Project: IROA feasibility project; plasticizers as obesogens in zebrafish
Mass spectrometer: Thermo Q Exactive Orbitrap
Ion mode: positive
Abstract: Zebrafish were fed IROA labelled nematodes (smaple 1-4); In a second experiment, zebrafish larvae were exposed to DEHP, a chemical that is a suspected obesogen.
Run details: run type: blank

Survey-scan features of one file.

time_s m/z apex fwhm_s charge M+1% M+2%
783 241.180 3.8e4 3 - - -
783 190.099 3.8e4 3 - - -
783 203.128 2.7e4 3 - - -
783 85.076 4.9e4 1 - - -
783 139.111 2.9e4 4 - - -
783 82.537 9.5e4 35 - - -
783 379.303 5.6e4 5 1 27 -
784 267.195 1.8e4 3 - - -
784 197.190 6.9e4 11 1 16 -
785 401.288 8.2e4 5 1 25 -
785 457.203 3.8e4 3 1 22 -
785 89.506 6.7e4 3 - - -
785 285.205 2.1e4 22 - - -
785 307.187 6.5e4 27 - - -
785 270.211 1.6e4 4 - - -
786 252.196 4.8e4 3 1 19 -
786 235.168 2.5e4 5 - - -
786 315.252 2.5e4 3 - - -
787 277.178 1.9e4 7 - - -
787 99.014 2.7e4 24 - - -
787 297.242 1.6e4 4 - - -
787 141.091 5.9e4 3 - - -
787 528.407 3.1e4 3 1 31 -
787 237.184 2.1e4 18 - - -
787 227.127 2.0e4 3 - - -
787 380.335 1.8e4 3 - - -
787 357.261 1.2e5 7 1 20 -
787 249.110 2.3e4 3 - - -
788 255.232 3.2e4 5 - - -
788 84.058 2.4e4 4 - - -
788 258.279 2.9e4 4 - - -
788 215.256 1.9e4 4 - - -
788 193.122 1.7e4 3 - - -
788 208.098 2.3e4 4 - - -
789 217.122 1.0e5 5 1 18 -
789 167.107 2.2e4 4 - - -
789 214.252 1.1e5 4 - - -
789 292.255 3.2e4 6 - - -
789 413.265 2.4e4 124 - - -
789 312.215 3.4e4 7 - - -
789 336.309 2.8e4 6 - - -
789 271.144 1.6e4 35 - - -
790 484.382 6.5e4 3 1 29 -
790 267.195 2.8e4 4 - - -
790 286.309 3.1e4 3 - - -
790 102.061 2.6e4 31 - - -
791 79.018 1.1e5 6 - - -
791 259.167 3.2e4 17 - - -
791 289.177 3.9e4 3 - - -
792 295.225 2.5e4 7 - - -
792 373.256 2.5e4 3 - - -
792 163.075 5.9e4 3 - - -
792 221.117 5.2e4 3 - - -
792 105.033 3.7e4 3 - - -
792 172.557 2.5e4 2 - - -
792 440.358 9.5e4 3 1 24 -
793 253.179 6.6e4 3 1 17 -
793 445.312 1.7e4 4 - - -
793 84.058 2.6e4 7 - - -
793 423.330 1.7e4 3 - - -
794 247.226 1.2e5 5 1 15 -
794 149.059 7.0e4 2 1 15 -
794 107.049 7.0e4 2 - - -
794 264.253 4.4e4 5 - - -
795 205.122 7.5e4 2 1 17 -
795 714.537 3.7e4 5 1 46 -
795 200.101 3.0e4 3 - - -
795 358.169 2.6e4 2 - - -
795 98.096 1.7e4 2 - - -
795 79.018 9.7e4 3 - - -
795 323.159 3.3e4 3 - - -
795 230.248 1.8e4 6 - - -
795 401.288 5.1e4 4 1 23 -
795 115.075 3.6e4 3 - - -
795 379.303 3.5e4 3 - - -
795 83.517 1.7e4 12 - - -
796 396.332 1.3e5 3 1 22 -
796 315.252 3.3e4 3 - - -
797 297.242 4.0e4 3 - - -
797 89.506 6.3e4 4 - - -
797 120.044 1.6e4 7 - - -
797 337.235 1.6e4 3 - - -
797 83.056 1.6e4 4 - - -
797 259.189 7.7e4 2 1 16 8
797 90.507 3.9e4 2 - - -
797 129.055 3.3e4 3 - - -
797 147.065 3.0e4 3 - - -
797 270.314 2.0e4 18 - - -
798 322.271 2.9e4 3 1 13 -
798 315.194 4.1e4 3 1 20 -
799 335.279 8.1e4 4 - - -
799 357.261 6.9e4 4 1 21 -
799 255.232 4.8e4 3 1 19 -
799 90.507 4.2e4 9 - - -
799 267.172 3.7e4 3 - - -
799 84.058 2.2e4 2 - - -
800 336.282 1.8e4 3 - - -
800 129.070 4.5e4 3 - - -
801 89.506 5.7e4 2 - - -
801 83.056 1.6e4 5 - - -
